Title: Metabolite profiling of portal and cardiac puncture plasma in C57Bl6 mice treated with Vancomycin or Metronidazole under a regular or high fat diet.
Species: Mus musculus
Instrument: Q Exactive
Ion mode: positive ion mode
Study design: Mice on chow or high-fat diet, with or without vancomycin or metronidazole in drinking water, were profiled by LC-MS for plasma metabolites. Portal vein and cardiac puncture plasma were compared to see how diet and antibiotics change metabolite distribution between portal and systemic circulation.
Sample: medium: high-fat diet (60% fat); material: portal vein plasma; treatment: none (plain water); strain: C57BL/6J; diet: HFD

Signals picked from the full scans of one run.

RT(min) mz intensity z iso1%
0.32 158.026 1.7e7 1 6
0.32 140.999 9.7e6 1 6
0.32 161.081 3.2e7 1 8
0.32 164.117 5.9e6 1 8
0.33 123.078 3.6e8 1 7
0.33 82.052 1.3e8 1 4
0.33 214.088 9.2e7 1 10
0.33 149.081 5.0e7 1 6
0.33 124.086 4.4e7 1 7
0.33 94.052 1.6e7 1 5
0.33 120.055 1.3e7 1 6
0.33 135.078 1.0e7 1 7
0.33 212.072 5.4e6 1 10
0.33 79.029 4.1e6 - -
0.33 140.057 3.8e6 - -
0.33 150.102 3.8e6 1 8
0.34 173.200 1.2e7 1 11
0.34 145.169 1.1e7 1 10
0.34 197.200 9.9e6 1 12
0.34 139.122 6.4e6 - -
0.34 169.169 5.4e6 1 11
0.34 231.115 4.2e6 1 10
0.34 100.111 4.0e6 1 6
0.34 204.048 3.5e6 - -
0.35 102.127 3.2e7 1 0
0.35 201.231 3.0e7 1 12
0.35 144.137 4.3e6 1 10
0.35 199.216 3.2e6 1 15
0.35 171.185 3.1e6 1 12
0.35 74.096 5.4e7 1 0
0.36 74.096 3.6e7 1 0
0.38 74.096 2.0e7 1 4
0.38 102.127 1.1e7 - -
0.41 74.096 1.2e7 1 0
1.19 265.002 4.5e6 1 3
1.51 369.349 5.2e7 1 29
1.51 690.612 1.3e7 1 51
1.51 714.612 6.3e6 1 53
1.55 663.449 4.4e6 1 42
1.58 654.327 4.4e6 1 36
1.59 429.370 1.9e7 1 33
1.62 530.366 3.6e6 1 30
1.62 718.467 3.6e6 1 42
1.63 484.251 6.3e6 1 26
1.67 490.335 3.9e6 1 28
1.68 476.319 3.6e6 1 24
1.68 369.349 6.1e7 1 29
1.69 427.266 1.0e7 1 26
1.69 531.350 9.5e6 1 29
1.69 553.332 3.3e6 1 31
1.70 462.303 4.2e7 1 25
1.70 445.277 4.0e7 1 25
1.70 548.376 3.1e7 1 30
1.70 513.339 3.5e6 1 32
1.70 431.261 6.6e6 1 15
1.71 389.266 6.9e6 1 27
1.71 448.288 6.9e6 1 25
1.71 371.255 4.1e6 1 26
1.72 520.345 4.8e7 1 28
1.72 434.272 2.2e7 1 23
1.72 460.287 1.8e7 1 27
1.72 485.308 1.5e7 1 29
1.72 417.245 9.6e6 1 17
1.72 534.361 6.5e6 1 29
1.72 503.318 4.9e6 1 29
1.72 525.300 4.1e6 1 26
1.72 399.235 3.2e6 1 25
1.74 506.329 1.2e7 1 27
1.74 420.256 8.3e6 1 22
1.74 446.271 7.8e6 1 26
1.74 403.230 7.7e6 1 17
1.74 489.303 3.9e6 1 26
1.74 471.292 3.4e6 1 24
1.74 432.256 1.0e7 1 24
1.74 389.214 6.5e6 1 21
1.74 406.241 6.1e6 1 21
1.74 457.276 5.3e6 - -
1.74 475.287 5.2e6 1 24
1.75 492.314 1.8e7 1 26
1.76 303.214 1.5e7 1 17
1.76 478.298 1.4e7 1 25
1.76 285.204 1.0e7 1 17
1.76 443.261 7.9e6 1 22
1.76 418.240 6.0e6 1 22
1.76 404.224 4.4e6 1 25
1.77 289.199 1.7e7 1 15
1.77 464.282 1.2e7 1 24
1.77 271.188 1.0e7 1 17
1.77 429.245 7.2e6 1 22
1.78 450.267 5.3e6 1 26
1.78 415.229 3.2e6 1 14
1.79 275.183 3.1e8 1 16
1.79 257.173 2.0e8 1 15
1.79 343.245 3.6e7 1 19
1.79 361.255 3.4e7 1 22
1.79 171.101 1.8e7 1 10
1.79 292.210 1.4e7 1 14
1.79 189.111 9.9e6 1 9
1.79 259.188 8.6e6 1 14
1.79 401.214 3.1e6 1 23
1.79 297.165 1.6e7 1 16
1.79 125.095 4.7e6 1 8
1.79 436.251 3.6e6 1 29
1.80 383.237 3.6e6 1 22
1.81 415.208 6.7e7 1 26
1.81 329.230 6.3e6 1 20
1.81 212.019 5.8e6 1 8
1.81 281.136 3.9e6 1 18
1.81 432.235 4.5e7 1 29
1.81 261.168 1.4e7 1 14
1.81 243.157 1.2e7 1 15
1.81 119.085 5.8e6 1 11
1.81 347.240 3.5e6 1 19
1.81 269.173 3.4e6 1 16
1.83 228.194 3.3e6 - -
1.83 338.339 3.2e6 1 26
1.83 355.206 6.6e6 1 18
1.83 226.179 4.2e6 1 17
1.84 315.214 1.5e8 1 18
1.84 229.142 4.9e7 1 12
1.84 247.152 2.9e7 1 12
1.84 333.225 1.4e7 1 20
1.84 350.251 3.6e6 1 19
1.84 255.157 3.4e7 1 14
1.84 290.194 1.9e7 1 14
1.84 271.152 1.6e7 1 15
1.84 318.225 8.1e6 1 16
1.84 213.147 4.8e6 - -
1.84 288.178 4.4e6 1 16
1.84 123.080 3.9e6 - -
1.84 264.179 3.1e6 1 11
1.85 273.168 2.3e8 1 15
1.85 295.149 5.8e6 1 17
1.86 301.199 2.4e7 1 20
1.86 215.127 8.9e6 1 10
1.86 188.127 3.1e6 1 9
1.87 319.209 1.1e7 1 19
1.87 460.213 4.6e6 - -
1.87 233.137 4.4e6 1 12
1.87 259.152 6.8e7 1 14
1.87 241.142 1.3e7 1 13
1.87 276.178 6.2e6 1 13
1.87 173.080 3.4e6 1 9
1.87 155.069 3.1e6 - -
1.88 216.122 2.4e7 1 12
1.88 265.002 1.7e7 1 3
1.88 374.140 4.0e6 1 20
1.88 199.095 1.8e7 1 12
1.89 287.183 1.4e8 1 17
1.89 305.193 1.4e7 1 18
1.89 201.111 5.7e6 1 14
1.89 159.064 5.5e6 1 8
1.89 322.220 5.2e6 1 20
1.89 327.175 4.7e6 1 16
1.89 202.106 7.2e7 1 9
1.89 185.080 9.8e6 1 10
1.89 315.131 6.8e6 1 17
1.90 245.137 1.2e8 1 13
1.90 262.163 1.8e7 1 13
1.90 243.121 7.0e6 1 14
1.90 225.111 6.3e6 1 14
1.90 260.147 3.6e6 1 16
1.91 227.126 6.7e7 1 12
1.91 187.095 1.3e8 1 9
1.91 169.085 6.3e7 1 9
1.91 204.122 3.3e7 1 9
1.91 151.075 3.1e7 1 9
1.91 123.080 2.7e7 1 8
1.91 141.090 7.1e6 1 8
1.91 291.178 6.2e6 1 17
1.91 308.204 4.0e6 1 14
1.92 213.111 3.9e7 1 11
1.92 230.137 1.2e7 1 14
1.92 195.101 3.3e6 1 13
1.92 231.121 2.4e7 1 11
1.92 277.163 3.2e6 1 17
1.93 686.464 4.8e7 1 37
1.93 372.125 2.4e7 1 17
1.93 228.194 1.3e7 1 14
1.93 217.106 1.0e7 1 10
1.93 498.286 3.9e6 1 25
1.93 301.116 3.6e6 1 19
1.93 480.275 3.3e6 1 27
1.93 389.151 3.1e6 1 22
1.97 156.039 3.6e6 1 6
1.98 231.071 1.6e7 1 7
1.98 188.066 9.5e6 1 7
1.98 199.045 4.1e6 1 6
2.01 74.096 3.5e6 1 5
2.30 169.085 3.9e6 - -
2.31 301.116 4.5e6 1 17
2.31 228.194 3.3e7 1 14
2.32 214.179 9.5e6 1 12
2.32 227.126 4.4e6 1 13
2.32 244.189 4.0e6 1 13
2.33 207.158 3.4e6 1 9
2.34 231.071 2.7e7 1 7
2.34 188.066 1.5e7 1 7
2.34 199.045 4.5e6 1 7
2.34 156.039 4.2e6 - -
